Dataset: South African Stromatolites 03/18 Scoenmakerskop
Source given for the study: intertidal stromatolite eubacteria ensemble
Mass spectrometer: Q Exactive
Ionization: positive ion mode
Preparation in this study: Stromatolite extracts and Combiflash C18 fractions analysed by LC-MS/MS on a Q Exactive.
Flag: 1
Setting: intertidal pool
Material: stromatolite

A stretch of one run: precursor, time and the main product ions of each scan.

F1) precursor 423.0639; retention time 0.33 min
80.9481 (I=7); 185.0421 (I=12); 203.0527 (I=25); 365.1058 (I=100)

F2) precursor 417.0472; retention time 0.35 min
158.9968 (I=21); 170.9966 (I=37); 177.0075 (I=16); 180.0882 (I=52); 189.0071 (I=24); 201.0069 (I=33); 219.0178 (I=34); 237.0289 (I=14); 243.0180 (I=32); 261.0286 (I=100); 279.0391 (I=46); 291.0397 (I=16); 321.0490 (I=29); 417.0482 (I=13)

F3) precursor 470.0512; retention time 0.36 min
158.9968 (I=16); 170.9970 (I=22); 189.0073 (I=16); 201.0068 (I=25); 219.0178 (I=21); 237.0290 (I=11); 243.0181 (I=36); 261.0285 (I=100); 279.0392 (I=40); 291.0399 (I=13); 321.0501 (I=32); 381.0690 (I=13); 399.0812 (I=20); 417.0479 (I=98)

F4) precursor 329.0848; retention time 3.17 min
154.9327 (I=4); 172.9426 (I=11); 185.0851 (I=37); 190.9534 (I=7); 203.0955 (I=41); 247.0308 (I=4); 265.0421 (I=52); 283.0525 (I=100); 288.0586 (I=4); 306.0689 (I=6)

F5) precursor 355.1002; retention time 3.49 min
193.0901 (I=5); 209.0851 (I=6); 211.1007 (I=62); 227.0957 (I=11); 229.1114 (I=17); 273.0464 (I=7); 291.0576 (I=100); 309.0682 (I=48); 314.0734 (I=8); 332.0847 (I=3)

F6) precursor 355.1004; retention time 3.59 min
193.0898 (I=4); 209.0853 (I=6); 211.1007 (I=65); 229.1113 (I=15); 273.0467 (I=9); 291.0575 (I=100); 309.0681 (I=41); 314.0737 (I=7)

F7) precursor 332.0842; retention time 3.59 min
105.0336 (I=9); 149.0599 (I=100); 209.0852 (I=4); 211.1013 (I=26); 229.1115 (I=8); 273.0460 (I=4); 291.0579 (I=32); 309.0687 (I=11); 332.0828 (I=5)

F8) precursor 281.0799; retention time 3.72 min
75.9552 (I=4); 82.9450 (I=7); 84.9597 (I=14); 142.9388 (I=65); 156.0870 (I=5); 206.9653 (I=6); 216.9507 (I=29); 234.9615 (I=48); 238.7652 (I=5); 257.9760 (I=7); 281.0797 (I=100)

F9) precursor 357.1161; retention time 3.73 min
90.9768 (I=29); 156.9484 (I=4); 172.9439 (I=14); 190.9542 (I=5); 213.1164 (I=60); 220.9346 (I=23); 229.1114 (I=3); 231.1270 (I=47); 275.0609 (I=5); 288.9236 (I=10); 293.0734 (I=96); 311.0840 (I=100); 316.0891 (I=6); 334.1000 (I=10)

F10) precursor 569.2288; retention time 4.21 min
98.9754 (I=18); 112.9911 (I=13); 131.0016 (I=21); 149.0123 (I=17); 158.9969 (I=50); 177.0069 (I=33); 199.0282 (I=22); 275.0442 (I=35); 287.1318 (I=100); 293.0543 (I=67); 305.1426 (I=51); 311.0643 (I=19); 347.1525 (I=11); 523.2224 (I=74)

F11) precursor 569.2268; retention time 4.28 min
98.9755 (I=17); 112.9913 (I=13); 131.0017 (I=21); 149.0125 (I=19); 158.9967 (I=44); 177.0072 (I=24); 199.0281 (I=20); 219.0186 (I=11); 275.0449 (I=26); 287.1320 (I=100); 293.0546 (I=72); 305.1427 (I=43); 347.1540 (I=20); 523.2220 (I=95)

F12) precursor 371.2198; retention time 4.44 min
77.1075 (I=4); 91.9058 (I=7); 163.1353 (I=3); 268.2644 (I=52); 339.1942 (I=16); 363.0794 (I=5); 371.2203 (I=100)

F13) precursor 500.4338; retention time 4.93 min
235.1810 (I=5); 236.1485 (I=11); 237.1547 (I=13); 237.1961 (I=30); 238.1558 (I=10); 254.2230 (I=59); 262.1927 (I=10); 266.2248 (I=5); 279.2181 (I=36); 322.2862 (I=20); 347.2839 (I=12); 390.3495 (I=24); 415.3443 (I=9); 500.4355 (I=100)

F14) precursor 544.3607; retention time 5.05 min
104.1070 (I=6); 441.2984 (I=19); 457.2931 (I=100); 485.2736 (I=7); 544.3616 (I=44)

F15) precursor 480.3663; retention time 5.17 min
377.3030 (I=28); 393.2980 (I=100); 480.3664 (I=32)

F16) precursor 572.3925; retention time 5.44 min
469.3294 (I=19); 485.3241 (I=100); 572.3925 (I=45)

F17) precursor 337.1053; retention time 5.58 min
80.9480 (I=4); 121.1020 (I=4); 146.1576 (I=3); 192.9280 (I=3); 277.2169 (I=15); 291.2310 (I=5); 319.2274 (I=17); 337.1049 (I=100)

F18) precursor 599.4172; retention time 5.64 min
221.1549 (I=8); 307.1944 (I=16); 319.1958 (I=18); 325.2050 (I=47); 337.2054 (I=23); 339.2214 (I=9); 379.2527 (I=12); 515.3747 (I=8); 517.3932 (I=19); 533.3887 (I=11); 535.4034 (I=34); 551.3975 (I=12); 553.4144 (I=100); 599.4176 (I=18)

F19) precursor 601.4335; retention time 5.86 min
311.1901 (I=4); 325.2054 (I=17); 327.2211 (I=23); 337.2048 (I=5); 339.2212 (I=17); 343.2155 (I=6); 393.2679 (I=7); 517.3931 (I=7); 519.4101 (I=4); 535.4050 (I=8); 537.4201 (I=8); 553.4143 (I=23); 555.4305 (I=100); 601.4376 (I=12)

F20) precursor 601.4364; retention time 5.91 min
311.1900 (I=6); 325.2062 (I=15); 327.2207 (I=19); 337.2051 (I=6); 339.2218 (I=15); 343.2162 (I=4); 345.2322 (I=4); 393.2692 (I=5); 517.3933 (I=6); 535.4044 (I=8); 537.4190 (I=9); 553.4155 (I=24); 555.4301 (I=100); 601.4399 (I=11)

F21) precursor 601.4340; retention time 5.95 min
221.1531 (I=5); 311.1895 (I=6); 325.2055 (I=15); 327.2224 (I=19); 337.2061 (I=6); 339.2208 (I=19); 343.2154 (I=7); 355.2514 (I=6); 393.2666 (I=5); 535.4038 (I=11); 537.4180 (I=10); 553.4144 (I=24); 555.4308 (I=100); 601.4384 (I=15)

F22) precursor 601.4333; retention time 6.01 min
325.2059 (I=19); 327.2206 (I=25); 337.2067 (I=11); 339.2215 (I=19); 343.2153 (I=9); 363.2608 (I=6); 393.2683 (I=10); 517.3928 (I=7); 535.4066 (I=10); 537.4200 (I=8); 548.6995 (I=5); 553.4151 (I=21); 555.4294 (I=100); 601.4324 (I=13)

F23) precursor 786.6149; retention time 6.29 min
86.0968 (I=10); 125.0000 (I=5); 184.0736 (I=100); 185.0767 (I=4); 417.3001 (I=5); 699.5557 (I=36); 712.5884 (I=9); 786.6216 (I=24)

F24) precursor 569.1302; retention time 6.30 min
149.0689 (I=15); 175.0480 (I=19); 275.0992 (I=4); 349.8480 (I=3); 423.2240 (I=15); 459.2026 (I=100); 461.2005 (I=34); 495.1760 (I=13); 497.1755 (I=16); 531.1556 (I=8); 533.1539 (I=31)

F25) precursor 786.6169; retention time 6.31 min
86.0967 (I=10); 113.0601 (I=3); 125.0002 (I=5); 184.0737 (I=100); 699.5531 (I=34); 712.5853 (I=6); 786.6247 (I=27)

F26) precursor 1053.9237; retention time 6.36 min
537.4498 (I=100); 538.4539 (I=16); 539.4644 (I=97)

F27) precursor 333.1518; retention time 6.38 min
125.9832 (I=2); 128.9542 (I=2); 149.0599 (I=11); 150.0630 (I=8); 155.1335 (I=2); 227.0523 (I=4); 237.0574 (I=2); 241.0524 (I=3); 281.0991 (I=4); 283.1138 (I=3); 299.8446 (I=2); 329.1199 (I=9); 331.1362 (I=10); 333.1515 (I=100)

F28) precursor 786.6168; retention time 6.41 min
86.0968 (I=9); 124.9996 (I=4); 184.0736 (I=100); 417.3001 (I=4); 699.5559 (I=25); 712.5914 (I=4); 786.6241 (I=18)

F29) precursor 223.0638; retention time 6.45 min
87.1043 (I=49); 112.9669 (I=65); 117.9233 (I=48); 131.9522 (I=58); 149.0236 (I=67); 158.9722 (I=82); 223.0644 (I=100)

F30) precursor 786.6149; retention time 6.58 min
86.0968 (I=11); 125.0001 (I=5); 184.0736 (I=100); 417.2997 (I=3); 699.5548 (I=26); 712.5847 (I=6); 786.6221 (I=18)

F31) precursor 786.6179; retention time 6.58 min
86.0967 (I=10); 113.0598 (I=3); 125.0007 (I=4); 184.0736 (I=100); 699.5532 (I=28); 712.5831 (I=7); 786.6226 (I=18)

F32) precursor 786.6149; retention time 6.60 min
86.0966 (I=9); 125.0000 (I=4); 184.0736 (I=100); 699.5547 (I=28); 712.5867 (I=3); 786.6192 (I=19)

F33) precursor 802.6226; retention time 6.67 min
96.0467 (I=6); 140.0683 (I=82); 146.9824 (I=9); 184.0732 (I=22); 203.9592 (I=5); 376.8948 (I=6); 377.3072 (I=7); 414.0797 (I=6); 417.2973 (I=33); 681.5432 (I=100); 685.5418 (I=10); 715.5617 (I=31); 740.6202 (I=14); 802.6227 (I=66)

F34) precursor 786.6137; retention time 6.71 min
86.0966 (I=11); 125.0002 (I=6); 184.0735 (I=100); 236.1494 (I=4); 417.2996 (I=3); 699.5529 (I=36); 712.5865 (I=7); 786.6209 (I=24)

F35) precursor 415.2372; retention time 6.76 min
90.9767 (I=9); 91.9044 (I=6); 154.0530 (I=6); 221.2471 (I=7); 295.1949 (I=17); 313.2054 (I=100); 331.2162 (I=46); 336.2217 (I=7); 361.2692 (I=7); 369.2340 (I=9); 407.3090 (I=6); 415.2356 (I=14)

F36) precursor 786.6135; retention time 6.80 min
86.0965 (I=7); 125.0000 (I=6); 184.0735 (I=100); 236.1490 (I=4); 417.2998 (I=5); 699.5542 (I=33); 712.5782 (I=7); 750.5848 (I=4); 786.6183 (I=22)

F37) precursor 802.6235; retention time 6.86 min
140.0682 (I=84); 184.0733 (I=22); 298.8906 (I=6); 417.2993 (I=23); 608.6882 (I=7); 681.5433 (I=100); 685.5407 (I=6); 715.5538 (I=27); 724.8339 (I=6); 740.6188 (I=16); 758.6155 (I=7); 766.3984 (I=7); 768.5244 (I=6); 802.6293 (I=56)

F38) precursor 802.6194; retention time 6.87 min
140.0683 (I=63); 184.0739 (I=27); 237.1564 (I=4); 252.8147 (I=4); 417.3003 (I=25); 681.5435 (I=100); 715.5680 (I=22); 740.6189 (I=11); 743.5036 (I=11); 802.6223 (I=65)

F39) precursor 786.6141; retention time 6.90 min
86.0967 (I=11); 124.9999 (I=5); 184.0735 (I=100); 185.0769 (I=3); 417.2965 (I=3); 699.5541 (I=30); 712.5810 (I=6); 786.6182 (I=22)

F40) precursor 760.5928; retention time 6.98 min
86.0966 (I=9); 124.9999 (I=5); 184.0736 (I=100); 673.5381 (I=16); 686.5734 (I=4)

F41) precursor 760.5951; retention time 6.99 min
86.0967 (I=10); 124.9999 (I=6); 184.0735 (I=100); 673.5390 (I=15); 760.6030 (I=11)

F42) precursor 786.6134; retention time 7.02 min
86.0966 (I=9); 125.0001 (I=5); 184.0735 (I=100); 699.5554 (I=30); 712.5851 (I=6); 786.6205 (I=21)

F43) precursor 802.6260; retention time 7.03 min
86.0967 (I=8); 91.9066 (I=7); 140.0682 (I=67); 184.0739 (I=54); 313.2752 (I=8); 319.7808 (I=7); 350.7307 (I=7); 417.2999 (I=36); 460.1883 (I=8); 681.5446 (I=100); 686.6493 (I=7); 715.5643 (I=30); 740.6119 (I=11); 802.6260 (I=56)

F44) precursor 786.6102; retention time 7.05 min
86.0966 (I=9); 125.0000 (I=4); 184.0735 (I=100); 417.2966 (I=4); 699.5553 (I=25); 712.5826 (I=5); 786.6189 (I=18)

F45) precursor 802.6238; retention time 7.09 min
135.8928 (I=7); 140.0683 (I=84); 174.0266 (I=8); 184.0737 (I=34); 250.0856 (I=7); 329.1163 (I=8); 377.3080 (I=11); 417.2985 (I=23); 495.1758 (I=7); 681.5414 (I=100); 715.5590 (I=22); 733.0903 (I=8); 740.6154 (I=15); 802.6227 (I=63)

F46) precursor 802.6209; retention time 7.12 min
123.9171 (I=6); 140.0682 (I=62); 184.0736 (I=30); 377.3055 (I=7); 417.2964 (I=30); 418.4555 (I=6); 425.1768 (I=8); 622.8757 (I=8); 669.8618 (I=7); 681.5431 (I=100); 685.5305 (I=8); 715.5619 (I=27); 740.6145 (I=17); 802.6241 (I=52)

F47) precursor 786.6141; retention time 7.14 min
86.0966 (I=10); 124.9999 (I=5); 184.0735 (I=100); 699.5548 (I=20); 712.5883 (I=4); 786.6198 (I=17)

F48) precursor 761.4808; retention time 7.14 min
81.0702 (I=3); 85.0286 (I=3); 86.0967 (I=7); 109.1011 (I=3); 125.0000 (I=3); 184.0735 (I=78); 185.0770 (I=9); 243.0842 (I=2); 406.3337 (I=3); 493.2776 (I=18); 509.2726 (I=11); 674.5435 (I=7); 761.4811 (I=100)

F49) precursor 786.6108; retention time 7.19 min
86.0966 (I=10); 125.0003 (I=5); 184.0735 (I=100); 699.5547 (I=21); 712.5853 (I=3); 786.6174 (I=16)

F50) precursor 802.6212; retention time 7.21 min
140.0682 (I=76); 184.0733 (I=10); 313.2746 (I=8); 350.7047 (I=7); 417.2451 (I=7); 417.2951 (I=34); 509.3798 (I=8); 513.5652 (I=7); 637.0920 (I=7); 681.5443 (I=100); 685.5317 (I=9); 715.5599 (I=42); 740.6125 (I=9); 802.6146 (I=71)

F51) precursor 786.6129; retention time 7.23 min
86.0966 (I=10); 125.0000 (I=5); 184.0736 (I=100); 699.5532 (I=23); 712.5835 (I=4); 786.6194 (I=15)

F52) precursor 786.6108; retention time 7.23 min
86.0966 (I=12); 125.0000 (I=5); 184.0735 (I=100); 699.5545 (I=21); 712.5901 (I=4); 786.6199 (I=14)

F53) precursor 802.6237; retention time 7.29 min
140.0682 (I=72); 184.0734 (I=15); 209.8414 (I=5); 304.3051 (I=5); 377.3057 (I=7); 417.2976 (I=19); 422.3787 (I=5); 562.4877 (I=5); 681.5438 (I=100); 685.3604 (I=6); 685.5372 (I=7); 715.5573 (I=20); 740.6200 (I=12); 802.6188 (I=51)

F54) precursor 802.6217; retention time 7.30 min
91.9062 (I=5); 109.1013 (I=5); 140.0683 (I=72); 183.9984 (I=6); 184.0738 (I=17); 325.2617 (I=5); 417.2973 (I=29); 681.5429 (I=100); 715.5696 (I=27); 740.6100 (I=12); 802.6188 (I=55)

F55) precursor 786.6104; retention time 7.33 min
86.0966 (I=10); 124.9999 (I=5); 184.0735 (I=100); 699.5549 (I=21); 712.5868 (I=4); 786.6192 (I=13)

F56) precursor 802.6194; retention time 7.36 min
86.0963 (I=4); 91.9026 (I=5); 95.0857 (I=5); 140.0684 (I=68); 184.0733 (I=11); 377.3058 (I=6); 417.2971 (I=30); 609.9588 (I=4); 681.5428 (I=100); 685.5394 (I=6); 715.5623 (I=30); 740.6158 (I=10); 743.5138 (I=4); 802.6179 (I=61)

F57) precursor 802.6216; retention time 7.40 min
91.9062 (I=7); 140.0683 (I=72); 184.0737 (I=10); 291.1716 (I=5); 377.3080 (I=5); 417.2969 (I=25); 419.3584 (I=5); 681.4288 (I=7); 681.5431 (I=100); 685.5341 (I=6); 704.0617 (I=4); 715.5497 (I=30); 740.6119 (I=7); 802.6194 (I=60)

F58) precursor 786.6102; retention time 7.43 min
86.0966 (I=10); 124.9999 (I=5); 184.0735 (I=100); 699.5541 (I=17); 712.5873 (I=3); 786.6194 (I=13)

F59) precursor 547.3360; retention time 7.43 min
83.0494 (I=3); 111.0442 (I=97); 195.0000 (I=32); 251.0264 (I=23); 269.0367 (I=100); 547.3423 (I=5)

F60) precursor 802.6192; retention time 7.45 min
91.9067 (I=5); 140.0683 (I=79); 184.0733 (I=10); 289.0361 (I=4); 326.1726 (I=4); 377.3056 (I=8); 399.2871 (I=4); 417.2987 (I=30); 681.5438 (I=100); 685.5354 (I=7); 715.5684 (I=25); 740.6191 (I=11); 758.6252 (I=5); 802.6221 (I=69)

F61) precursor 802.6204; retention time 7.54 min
140.0683 (I=64); 184.0733 (I=7); 377.3052 (I=4); 399.2851 (I=4); 417.2964 (I=27); 681.5432 (I=100); 685.5330 (I=5); 699.5607 (I=3); 715.5620 (I=22); 740.6154 (I=13); 743.4967 (I=4); 780.2757 (I=3); 802.6201 (I=61)

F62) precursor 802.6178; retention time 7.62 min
86.0965 (I=3); 91.9048 (I=4); 136.8469 (I=3); 140.0683 (I=68); 377.3052 (I=4); 399.2897 (I=4); 417.2980 (I=24); 607.5176 (I=3); 681.5433 (I=100); 685.5401 (I=4); 715.5591 (I=28); 734.5903 (I=4); 740.6139 (I=8); 802.6213 (I=53)

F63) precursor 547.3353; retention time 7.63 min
91.9047 (I=5); 95.0857 (I=3); 111.0442 (I=96); 194.9999 (I=31); 251.0261 (I=21); 269.0368 (I=100); 475.2480 (I=3); 547.3302 (I=5)

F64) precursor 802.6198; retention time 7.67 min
95.0859 (I=6); 113.0599 (I=5); 140.0683 (I=77); 184.0741 (I=5); 311.2580 (I=5); 377.3040 (I=8); 417.2982 (I=27); 436.3740 (I=5); 681.5437 (I=100); 685.5403 (I=10); 699.5576 (I=8); 715.5546 (I=29); 740.6121 (I=13); 802.6223 (I=60)

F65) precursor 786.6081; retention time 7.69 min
86.0966 (I=10); 124.9999 (I=5); 184.0735 (I=100); 699.5546 (I=12); 786.6187 (I=10)

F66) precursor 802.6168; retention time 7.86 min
140.0683 (I=71); 377.3041 (I=3); 417.2978 (I=27); 681.5428 (I=100); 685.5337 (I=6); 699.5567 (I=3); 715.5579 (I=26); 740.6194 (I=12); 802.6223 (I=53)

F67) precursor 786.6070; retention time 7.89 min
86.0966 (I=10); 124.9999 (I=5); 184.0735 (I=100); 699.5544 (I=11); 786.6179 (I=9)

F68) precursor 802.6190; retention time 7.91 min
91.9031 (I=4); 140.0683 (I=64); 377.3052 (I=5); 417.2984 (I=27); 681.5431 (I=100); 685.5374 (I=7); 699.5584 (I=3); 715.5592 (I=27); 728.6130 (I=3); 740.6163 (I=12); 802.6215 (I=56)

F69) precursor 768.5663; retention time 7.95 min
86.0967 (I=15); 95.0854 (I=4); 125.0000 (I=5); 146.9819 (I=13); 184.0735 (I=100); 201.0739 (I=3); 236.1497 (I=4); 252.1448 (I=4); 579.5300 (I=9); 585.4855 (I=7); 681.5412 (I=4); 709.4772 (I=6)

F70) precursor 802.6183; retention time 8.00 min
140.0683 (I=69); 313.2734 (I=6); 377.3045 (I=6); 399.2861 (I=5); 417.2982 (I=29); 622.5370 (I=3); 681.5429 (I=100); 685.5375 (I=5); 699.5508 (I=5); 715.5618 (I=26); 728.6124 (I=4); 740.6174 (I=12); 802.6200 (I=63)

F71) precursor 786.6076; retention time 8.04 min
86.0966 (I=10); 124.9999 (I=6); 184.0735 (I=100); 699.5547 (I=11); 786.6170 (I=8)

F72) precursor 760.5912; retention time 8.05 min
86.0966 (I=10); 124.9999 (I=5); 184.0735 (I=100); 673.5388 (I=12)

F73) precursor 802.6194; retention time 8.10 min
140.0683 (I=69); 184.0726 (I=3); 313.2745 (I=4); 377.3032 (I=7); 417.2971 (I=26); 681.5436 (I=100); 685.5414 (I=8); 699.5530 (I=4); 715.5618 (I=23); 740.6185 (I=12); 802.6200 (I=60)

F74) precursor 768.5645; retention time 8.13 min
81.0701 (I=4); 86.0966 (I=14); 95.0855 (I=4); 109.1011 (I=3); 124.9998 (I=6); 146.9818 (I=12); 184.0735 (I=100); 201.0735 (I=4); 236.1495 (I=5); 508.5093 (I=46); 579.5316 (I=7); 585.4843 (I=6); 709.4769 (I=7)

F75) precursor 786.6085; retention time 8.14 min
86.0966 (I=11); 124.9999 (I=5); 184.0735 (I=100); 699.5544 (I=13); 786.6177 (I=10)

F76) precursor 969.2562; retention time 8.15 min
91.9037 (I=3); 430.1213 (I=4); 458.1154 (I=100); 459.1231 (I=4); 461.1028 (I=25); 475.1186 (I=10); 476.1263 (I=92); 493.1277 (I=6)

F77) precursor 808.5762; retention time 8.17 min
81.0702 (I=4); 83.0858 (I=4); 86.0966 (I=25); 95.0857 (I=5); 97.1013 (I=4); 121.1013 (I=4); 125.0002 (I=5); 146.9819 (I=36); 184.0735 (I=100); 252.1451 (I=5); 311.2582 (I=9); 603.5378 (I=7); 625.5169 (I=20); 749.5091 (I=15)

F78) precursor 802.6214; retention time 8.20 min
86.0965 (I=11); 124.9999 (I=4); 140.0682 (I=69); 184.0734 (I=86); 313.2748 (I=6); 377.3062 (I=5); 417.2982 (I=26); 681.5429 (I=100); 685.5389 (I=8); 699.5505 (I=4); 715.5597 (I=29); 740.6157 (I=15); 802.6209 (I=65)

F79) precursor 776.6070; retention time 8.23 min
91.9054 (I=9); 140.0680 (I=70); 184.0735 (I=19); 236.1486 (I=6); 351.2884 (I=6); 391.2812 (I=7); 417.2972 (I=18); 596.2882 (I=8); 604.5410 (I=7); 655.5285 (I=100); 689.5406 (I=38); 702.6005 (I=8); 714.6007 (I=11); 776.6072 (I=75)

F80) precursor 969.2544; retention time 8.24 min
91.9046 (I=4); 430.1187 (I=4); 458.1149 (I=100); 459.1234 (I=5); 461.1026 (I=25); 475.1183 (I=17); 476.1255 (I=96); 493.1284 (I=7)

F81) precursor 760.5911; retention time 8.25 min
86.0966 (I=10); 125.0000 (I=5); 184.0735 (I=100); 673.5388 (I=11); 760.6013 (I=9)

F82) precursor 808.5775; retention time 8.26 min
81.0702 (I=4); 86.0966 (I=27); 95.0857 (I=4); 109.1011 (I=3); 121.1014 (I=4); 124.9999 (I=6); 146.9819 (I=39); 184.0735 (I=100); 252.1437 (I=6); 311.2591 (I=3); 603.5341 (I=7); 625.5162 (I=24); 749.5079 (I=15)

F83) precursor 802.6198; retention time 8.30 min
140.0683 (I=72); 184.0735 (I=24); 377.3055 (I=8); 399.2884 (I=3); 417.2976 (I=25); 681.5426 (I=100); 685.5407 (I=8); 715.5593 (I=26); 740.6174 (I=10); 802.6190 (I=60)

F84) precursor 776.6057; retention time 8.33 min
81.0699 (I=5); 91.9042 (I=9); 140.0684 (I=57); 184.0739 (I=21); 387.7871 (I=5); 391.2831 (I=7); 417.2972 (I=10); 604.5405 (I=7); 655.5284 (I=100); 659.5230 (I=15); 689.5450 (I=34); 702.6057 (I=6); 714.5995 (I=17); 776.6084 (I=53)

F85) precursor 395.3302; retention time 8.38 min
81.0700 (I=25); 83.0858 (I=100); 95.0857 (I=18); 109.1013 (I=19); 125.1325 (I=32); 199.1486 (I=23); 211.1489 (I=30); 213.1640 (I=20); 251.1795 (I=32); 253.1960 (I=25); 293.2267 (I=24); 311.2369 (I=24); 377.3199 (I=38); 395.3289 (I=51)

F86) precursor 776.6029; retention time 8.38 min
140.0683 (I=47); 184.0735 (I=13); 236.1486 (I=7); 303.8109 (I=4); 391.2821 (I=12); 417.2994 (I=9); 549.6292 (I=4); 604.5383 (I=6); 621.5606 (I=5); 655.5272 (I=100); 659.5222 (I=5); 689.5393 (I=22); 714.5997 (I=8); 776.6056 (I=49)

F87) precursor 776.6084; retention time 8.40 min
81.0700 (I=5); 140.0683 (I=60); 184.0733 (I=14); 209.0226 (I=4); 232.8948 (I=4); 236.1503 (I=6); 354.9680 (I=3); 391.2829 (I=12); 417.2971 (I=17); 455.2425 (I=4); 655.5284 (I=100); 689.5438 (I=31); 714.6020 (I=12); 776.6049 (I=63)

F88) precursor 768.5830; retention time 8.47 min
86.0965 (I=14); 95.0856 (I=3); 124.9999 (I=5); 146.9819 (I=9); 184.0734 (I=100); 201.0733 (I=5); 236.1499 (I=4); 252.1444 (I=5); 579.5317 (I=5); 585.4861 (I=5); 590.4072 (I=3); 709.4731 (I=3)

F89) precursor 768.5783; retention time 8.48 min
86.0966 (I=11); 95.0856 (I=3); 125.0001 (I=5); 146.9818 (I=8); 184.0734 (I=100); 201.0734 (I=4); 236.1490 (I=5); 252.1445 (I=5); 579.5321 (I=3); 585.4842 (I=4); 709.4809 (I=3)

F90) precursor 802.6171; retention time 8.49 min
122.0572 (I=4); 140.0683 (I=69); 184.0734 (I=9); 377.3052 (I=6); 417.2982 (I=26); 681.5435 (I=100); 685.5383 (I=8); 715.5546 (I=27); 728.6128 (I=3); 740.6164 (I=12); 802.6185 (I=61)

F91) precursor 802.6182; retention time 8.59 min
140.0683 (I=70); 184.0737 (I=4); 377.3049 (I=6); 399.2875 (I=3); 417.2983 (I=27); 681.5433 (I=100); 685.5422 (I=9); 699.5566 (I=4); 715.5534 (I=25); 740.6190 (I=12); 802.6199 (I=60)
